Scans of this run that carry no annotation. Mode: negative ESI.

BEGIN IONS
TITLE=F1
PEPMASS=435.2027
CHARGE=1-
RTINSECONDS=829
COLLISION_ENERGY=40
197.8582 318
239.7335 320
435.2047 999
END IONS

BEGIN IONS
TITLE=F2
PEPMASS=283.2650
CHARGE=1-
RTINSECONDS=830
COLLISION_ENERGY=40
283.2301 77
283.2648 999
283.3032 14
283.3409 10
END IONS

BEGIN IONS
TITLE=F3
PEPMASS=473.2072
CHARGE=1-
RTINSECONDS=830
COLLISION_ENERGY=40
55.0635 811
97.1145 929
202.9707 880
302.2789 903
304.0781 999
460.6988 839
END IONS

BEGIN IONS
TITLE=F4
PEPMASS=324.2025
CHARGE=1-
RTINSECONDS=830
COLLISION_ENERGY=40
76.9704 159
78.9671 315
142.9262 149
152.9691 124
155.0719 121
227.1294 147
237.1677 284
288.1532 216
306.1599 999
306.2493 157
END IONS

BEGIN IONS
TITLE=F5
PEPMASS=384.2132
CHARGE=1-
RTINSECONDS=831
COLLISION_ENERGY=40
59.0140 999
60.0175 82
61.0184 66
267.7451 53
302.2739 111
302.3109 99
307.8976 50
324.1951 77
END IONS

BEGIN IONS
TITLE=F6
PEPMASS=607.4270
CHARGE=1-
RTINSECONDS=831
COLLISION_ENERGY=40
59.0141 999
197.2236 120
524.1818 123
547.4049 445
END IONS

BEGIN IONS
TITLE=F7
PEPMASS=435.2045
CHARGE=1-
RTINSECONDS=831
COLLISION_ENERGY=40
75.9124 263
149.1243 310
172.9439 285
237.8683 431
352.0154 296
435.2045 999
END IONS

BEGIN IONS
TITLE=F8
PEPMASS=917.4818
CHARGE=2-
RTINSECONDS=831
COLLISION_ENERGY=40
128.7646 55
142.0518 78
290.0891 229
302.2917 148
423.1650 71
718.5393 60
723.2451 71
917.4825 999
1544.8568 87
1545.8656 111
1819.8057 74
END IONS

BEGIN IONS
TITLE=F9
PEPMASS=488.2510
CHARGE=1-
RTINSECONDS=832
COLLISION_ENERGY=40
75.0417 292
130.0180 439
131.0137 578
302.2721 577
302.3083 634
307.7530 258
315.7670 278
488.2485 999
END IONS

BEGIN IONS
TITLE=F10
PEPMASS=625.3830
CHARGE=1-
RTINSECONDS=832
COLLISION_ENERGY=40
76.0836 54
302.2901 151
363.1488 329
381.1597 999
419.2137 60
625.3788 173
END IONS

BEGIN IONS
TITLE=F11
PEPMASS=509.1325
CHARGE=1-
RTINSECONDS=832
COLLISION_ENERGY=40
116.9286 999
209.1833 226
302.3000 309
354.1735 174
END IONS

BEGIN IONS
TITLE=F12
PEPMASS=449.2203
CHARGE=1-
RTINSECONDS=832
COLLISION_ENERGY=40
80.1005 477
124.1201 348
152.8761 438
157.1972 414
449.2204 999
END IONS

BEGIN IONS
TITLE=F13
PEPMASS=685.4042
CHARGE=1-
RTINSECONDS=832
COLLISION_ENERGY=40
76.9295 281
302.3031 475
381.1596 999
625.3792 523
END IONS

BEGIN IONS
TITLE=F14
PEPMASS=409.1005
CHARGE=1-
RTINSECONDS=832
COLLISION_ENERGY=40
100.9340 49
115.9211 606
116.9290 999
180.8909 659
329.1431 69
409.1005 91
END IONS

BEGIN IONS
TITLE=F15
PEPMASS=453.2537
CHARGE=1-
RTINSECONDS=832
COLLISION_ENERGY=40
59.0140 999
149.1268 215
246.8911 203
253.8171 234
302.2865 235
END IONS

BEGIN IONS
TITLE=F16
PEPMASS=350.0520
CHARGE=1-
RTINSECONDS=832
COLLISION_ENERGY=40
67.0540 360
173.1703 561
194.8326 449
302.2919 999
332.2159 408
END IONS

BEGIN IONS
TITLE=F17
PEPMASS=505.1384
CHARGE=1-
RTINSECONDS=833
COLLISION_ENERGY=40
69.0165 657
133.0552 758
228.8109 752
442.3079 781
464.0694 749
505.1342 999
END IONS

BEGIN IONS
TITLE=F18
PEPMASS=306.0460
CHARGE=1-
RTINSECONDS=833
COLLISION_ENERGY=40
130.0169 191
131.0145 296
174.0247 927
175.0212 943
244.0287 162
276.7144 109
288.0355 999
289.0337 127
302.2836 199
306.0466 336
END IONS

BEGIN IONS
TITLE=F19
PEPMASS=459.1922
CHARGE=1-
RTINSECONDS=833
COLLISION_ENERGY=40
70.0345 148
154.9479 999
172.9523 143
214.9142 138
292.9523 140
399.1708 406
END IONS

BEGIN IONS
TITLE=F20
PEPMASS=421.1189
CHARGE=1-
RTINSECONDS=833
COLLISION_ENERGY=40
92.9495 39
99.9262 97
116.9288 56
177.9045 55
233.9117 157
234.9185 68
236.8633 108
236.8944 50
237.8705 172
251.9233 248
251.9480 49
261.9439 89
275.9602 62
296.3385 42
302.3059 62
385.0098 51
403.1094 73
406.0973 77
421.1184 999
END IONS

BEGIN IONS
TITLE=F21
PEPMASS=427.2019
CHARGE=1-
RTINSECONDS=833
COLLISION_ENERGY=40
67.9002 126
99.9263 122
154.9474 211
168.9638 749
182.9796 999
265.2857 140
295.8618 131
302.2786 163
302.3146 142
363.1383 135
395.1768 260
427.2030 690
END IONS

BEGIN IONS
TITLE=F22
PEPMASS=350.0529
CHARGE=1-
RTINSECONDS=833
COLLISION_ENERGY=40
73.0745 610
218.0319 796
219.0292 584
280.2263 593
302.2749 801
302.3075 999
END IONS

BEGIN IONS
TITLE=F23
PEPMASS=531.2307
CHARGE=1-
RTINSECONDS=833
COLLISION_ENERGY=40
85.4272 772
129.9100 999
186.6591 731
END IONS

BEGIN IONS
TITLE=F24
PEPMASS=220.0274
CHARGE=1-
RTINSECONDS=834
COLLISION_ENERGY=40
68.0772 15
87.0068 27
88.0062 32
89.0025 88
117.9290 18
142.9252 17
143.9256 54
202.0153 16
202.8509 20
220.0274 999
END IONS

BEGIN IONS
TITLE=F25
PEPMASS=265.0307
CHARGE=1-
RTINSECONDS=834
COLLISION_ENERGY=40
96.9605 216
131.0141 315
133.0095 999
221.0244 283
247.0187 71
265.0316 303
END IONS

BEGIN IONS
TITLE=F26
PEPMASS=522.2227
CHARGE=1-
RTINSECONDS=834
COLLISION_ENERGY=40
150.0912 460
222.1135 438
260.8155 447
265.9693 420
302.2783 745
302.3119 576
351.2934 514
504.2115 999
END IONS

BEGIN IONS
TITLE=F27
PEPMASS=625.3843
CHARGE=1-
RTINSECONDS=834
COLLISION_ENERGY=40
129.9163 66
208.9886 69
302.3050 114
363.1507 236
381.1602 999
625.3793 167
END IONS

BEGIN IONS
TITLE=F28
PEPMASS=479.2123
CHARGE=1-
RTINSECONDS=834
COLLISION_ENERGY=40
65.0401 153
116.9283 270
118.1318 156
302.2672 163
302.3029 325
479.2114 999
END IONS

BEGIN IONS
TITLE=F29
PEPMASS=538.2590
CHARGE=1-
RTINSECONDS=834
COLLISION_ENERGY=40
80.9655 903
101.1376 999
115.9846 731
430.8978 759
514.2062 885
END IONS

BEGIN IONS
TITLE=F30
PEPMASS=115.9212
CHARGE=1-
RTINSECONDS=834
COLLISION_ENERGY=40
99.9261 397
115.9210 999
END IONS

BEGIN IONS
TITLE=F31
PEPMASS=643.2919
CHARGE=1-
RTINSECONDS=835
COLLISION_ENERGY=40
78.9593 818
152.9963 999
223.0020 559
302.2988 907
309.1766 455
643.2904 817
END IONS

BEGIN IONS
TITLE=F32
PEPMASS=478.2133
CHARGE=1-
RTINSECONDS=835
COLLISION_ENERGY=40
77.9576 260
78.9925 230
83.0115 285
181.0047 253
302.2783 348
478.2144 999
END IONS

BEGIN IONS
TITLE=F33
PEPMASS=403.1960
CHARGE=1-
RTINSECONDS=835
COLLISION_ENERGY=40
71.0549 170
74.0652 197
76.9706 284
92.9388 188
162.9930 171
172.9565 171
203.2152 207
302.2832 800
303.1816 327
321.1921 999
END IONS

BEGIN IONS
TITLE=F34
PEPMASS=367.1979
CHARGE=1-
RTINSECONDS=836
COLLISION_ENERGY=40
61.1383 286
114.1778 360
162.0553 308
196.7535 300
302.2917 999
END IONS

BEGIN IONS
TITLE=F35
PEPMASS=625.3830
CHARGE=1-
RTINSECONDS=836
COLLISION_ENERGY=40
68.9562 47
69.8859 51
192.7965 50
302.2832 122
363.1509 310
381.1600 999
625.3829 285
END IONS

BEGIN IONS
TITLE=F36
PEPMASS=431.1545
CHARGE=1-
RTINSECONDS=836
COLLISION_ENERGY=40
59.0142 223
116.9291 999
142.9258 739
160.9366 657
302.2781 538
302.3159 408
387.1487 263
431.1551 421
END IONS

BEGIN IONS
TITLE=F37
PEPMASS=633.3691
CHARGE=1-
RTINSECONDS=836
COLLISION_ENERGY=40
51.3277 254
51.7118 233
72.2951 294
90.2107 283
98.6766 288
101.1346 297
302.2797 999
END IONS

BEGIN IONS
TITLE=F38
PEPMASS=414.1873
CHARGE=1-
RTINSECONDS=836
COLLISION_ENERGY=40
77.9596 51
84.0617 55
97.9515 58
99.9264 167
100.9263 105
101.9242 61
102.8643 58
154.9479 202
155.9478 115
168.9635 999
169.9633 482
302.2950 93
350.1381 92
364.1533 91
401.1504 60
401.2118 63
414.1886 166
END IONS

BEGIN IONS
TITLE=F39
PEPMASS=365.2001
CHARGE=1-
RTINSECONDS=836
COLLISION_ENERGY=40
71.0790 117
116.9289 108
120.9775 973
138.9880 153
183.0124 391
249.7355 93
253.1605 98
311.1694 999
365.2029 285
END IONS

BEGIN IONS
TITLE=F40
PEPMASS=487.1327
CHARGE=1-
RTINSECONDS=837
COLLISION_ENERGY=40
50.0318 163
58.9007 169
83.9843 198
130.0173 200
183.0128 364
246.7988 183
302.2748 360
302.3122 255
311.1679 999
END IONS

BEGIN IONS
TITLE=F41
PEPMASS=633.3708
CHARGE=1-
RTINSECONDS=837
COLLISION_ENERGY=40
74.9007 881
364.8052 961
565.4260 894
603.8468 999
END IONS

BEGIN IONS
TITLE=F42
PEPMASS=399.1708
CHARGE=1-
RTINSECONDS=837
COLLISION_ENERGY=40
154.9478 999
172.9582 71
399.1705 99
END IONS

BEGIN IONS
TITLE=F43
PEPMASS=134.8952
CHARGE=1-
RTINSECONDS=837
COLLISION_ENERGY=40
58.0562 6
66.0305 5
99.9263 53
117.9192 6
120.9773 6
134.8951 999
END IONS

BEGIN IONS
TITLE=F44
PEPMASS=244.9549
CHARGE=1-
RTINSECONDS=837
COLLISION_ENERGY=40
142.9253 999
143.9251 97
244.9554 443
END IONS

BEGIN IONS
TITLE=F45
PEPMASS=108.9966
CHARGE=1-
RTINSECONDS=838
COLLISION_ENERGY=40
53.0424 48
60.9752 66
76.9703 999
90.9862 66
94.9808 237
108.9965 384
END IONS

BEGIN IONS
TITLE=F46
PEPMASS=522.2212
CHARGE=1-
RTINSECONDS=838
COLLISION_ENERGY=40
60.3942 324
83.4129 327
117.3784 336
179.3023 320
194.9597 345
302.2812 410
504.2130 999
END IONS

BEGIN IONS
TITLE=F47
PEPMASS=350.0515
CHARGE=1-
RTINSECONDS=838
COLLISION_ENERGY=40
59.0226 999
266.8332 959
END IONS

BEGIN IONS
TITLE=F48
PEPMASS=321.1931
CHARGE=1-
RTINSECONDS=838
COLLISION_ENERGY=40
74.9910 39
76.9704 442
94.9810 80
134.9945 43
136.9736 29
149.0099 23
150.9894 87
152.9686 41
287.1513 71
303.1824 429
305.1619 73
321.1929 999
END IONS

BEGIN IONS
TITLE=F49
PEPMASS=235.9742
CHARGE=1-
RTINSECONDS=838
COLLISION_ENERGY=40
59.0140 999
191.9845 64
235.9742 49
END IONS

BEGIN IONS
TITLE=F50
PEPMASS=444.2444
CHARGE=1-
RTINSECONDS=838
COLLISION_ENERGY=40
60.9711 115
81.0043 107
149.1243 143
178.0991 125
261.2668 129
261.8260 131
290.3183 117
302.3035 350
349.8216 144
444.2452 999
END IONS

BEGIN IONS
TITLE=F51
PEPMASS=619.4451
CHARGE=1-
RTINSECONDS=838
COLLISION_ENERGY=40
52.0732 195
60.9400 185
174.0756 227
297.2439 999
302.2981 675
370.8314 251
END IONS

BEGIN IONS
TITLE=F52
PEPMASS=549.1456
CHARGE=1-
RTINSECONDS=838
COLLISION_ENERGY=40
59.9696 224
109.0267 263
142.9253 774
302.3025 999
304.1838 461
441.4490 246
END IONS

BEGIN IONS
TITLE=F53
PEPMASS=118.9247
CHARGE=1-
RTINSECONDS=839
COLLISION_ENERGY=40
55.9241 6
99.9260 16
101.9243 36
118.9246 999
END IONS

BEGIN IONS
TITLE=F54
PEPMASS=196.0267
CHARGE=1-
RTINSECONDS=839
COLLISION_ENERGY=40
65.0015 283
132.0135 999
133.0096 680
174.0157 305
176.0208 533
177.0155 347
END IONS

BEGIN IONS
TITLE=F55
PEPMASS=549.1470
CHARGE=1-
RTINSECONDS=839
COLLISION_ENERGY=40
67.0726 341
102.9382 339
118.0768 342
142.9260 999
270.7112 341
END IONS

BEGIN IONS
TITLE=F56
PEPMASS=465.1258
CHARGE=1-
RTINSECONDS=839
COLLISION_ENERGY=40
56.0445 129
59.0141 145
115.9211 350
116.9291 999
130.9446 252
142.9262 199
233.9112 148
250.1769 129
251.9213 186
302.2774 291
302.3112 206
421.1175 440
465.1254 902
END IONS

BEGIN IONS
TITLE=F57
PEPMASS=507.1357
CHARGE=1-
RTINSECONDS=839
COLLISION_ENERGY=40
115.9213 999
130.9445 887
270.1197 573
302.3056 803
306.7177 653
END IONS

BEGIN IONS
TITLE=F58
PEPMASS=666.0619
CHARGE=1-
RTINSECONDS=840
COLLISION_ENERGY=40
74.0071 39
99.9263 67
120.0094 15
125.9291 12
179.0099 15
184.0420 53
193.0668 44
221.0626 14
233.0628 12
248.0503 16
249.0576 11
302.2766 22
302.3125 19
341.9066 11
652.0607 22
666.0617 999
END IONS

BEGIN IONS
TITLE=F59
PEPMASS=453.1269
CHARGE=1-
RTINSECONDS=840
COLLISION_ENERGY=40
59.0140 58
115.9211 639
116.9290 999
180.8910 728
373.1691 60
453.1251 56
END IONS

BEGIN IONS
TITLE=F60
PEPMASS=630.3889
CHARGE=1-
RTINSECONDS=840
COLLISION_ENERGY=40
56.9582 180
64.9917 214
127.0517 221
144.0778 201
149.1399 198
217.8928 192
302.2793 309
302.3109 250
396.2098 198
512.4115 214
630.3873 999
END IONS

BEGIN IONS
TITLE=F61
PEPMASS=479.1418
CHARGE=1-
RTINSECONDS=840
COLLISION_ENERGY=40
116.9293 582
152.9969 314
234.9911 450
283.9359 260
299.2858 312
302.2969 999
349.1842 349
435.1359 397
479.1395 648
END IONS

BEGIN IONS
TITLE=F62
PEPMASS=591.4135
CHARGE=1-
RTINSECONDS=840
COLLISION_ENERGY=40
105.9132 514
209.8349 476
264.2167 448
269.2124 999
302.2812 731
450.9706 472
543.4274 517
END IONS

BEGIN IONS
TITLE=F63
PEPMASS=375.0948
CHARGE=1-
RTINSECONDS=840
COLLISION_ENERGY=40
70.9368 96
115.9212 999
116.9292 491
130.1158 102
131.0141 421
164.8960 337
202.9601 106
220.2605 113
302.2890 156
327.1422 111
345.1572 155
375.0970 172
END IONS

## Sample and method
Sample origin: Mus musculus
MS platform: Thermo Q Exactive HF hybrid Orbitrap
Sample: material: anterior cingulate cortex; genotype: Shank3b knockout; chromatography: Reversed phase; Thermo Hypersil GOLD aQ (100 x 2.1mm,1.9um); sample source: Anterior Cingulate Cortex; treatment: KO
Dataset: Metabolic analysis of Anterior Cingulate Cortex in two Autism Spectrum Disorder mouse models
